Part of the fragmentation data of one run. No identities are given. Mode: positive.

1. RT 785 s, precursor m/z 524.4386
abundant [above 50% of base peak]	165.0914	191.1393
low abundance [below 15%]	166.0945	192.1427	88.0770	205.1214	148.0968	137.0966	522.5975

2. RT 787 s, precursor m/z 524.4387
abundant [above 50% of base peak]	165.0914	191.1394
low abundance [below 15%]	166.0946	192.1425	205.1227	88.0766	137.0961	148.0969	522.5969

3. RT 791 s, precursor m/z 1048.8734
abundant [above 50% of base peak]	191.1391
less abundant [15-50%]	619.5044
low abundance [below 15%]	307.2640	620.5089	192.1427	133.0865	308.2673	621.5098

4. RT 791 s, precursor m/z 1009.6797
abundant [above 50% of base peak]	307.2628
less abundant [15-50%]	133.0855	308.2670
low abundance [below 15%]	245.2280	263.2379	309.2714	89.0609	177.1118	221.1375	283.2645	1006.3705	1009.6760	437.2372	264.2436	97.1003	134.0915	137.1322	289.2557	165.0947	613.3301	311.2954	333.2815

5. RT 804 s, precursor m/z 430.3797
abundant [above 50% of base peak]	165.0910
less abundant [15-50%]	430.3818	164.0845
low abundance [below 15%]	166.0953	205.1242	137.0970	136.0896	177.0924	191.1056

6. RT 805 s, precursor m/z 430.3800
abundant [above 50% of base peak]	165.0913
low abundance [below 15%]	430.3799	164.0827	166.0964	137.0967	205.1212	177.0868

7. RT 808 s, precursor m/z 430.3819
abundant [above 50% of base peak]	165.0915
less abundant [15-50%]	430.3842
low abundance [below 15%]	164.0821	166.0960	205.1226	137.0960	307.2665	149.0945	121.0636

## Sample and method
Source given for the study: food metagenome
Acquired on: maXis
Study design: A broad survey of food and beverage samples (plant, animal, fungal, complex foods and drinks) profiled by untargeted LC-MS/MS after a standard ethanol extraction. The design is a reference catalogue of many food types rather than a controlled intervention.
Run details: extract: ethanol-water (9:1); food category: food_source_plant; material: Noodle_soup_with_vegetables_Asian_style; setting: liquid; method: C18 reverse phase UHPLC, ESI positive, Bruker maXis impact HD
Study: GFOP - Food - Beverage - Data set 1
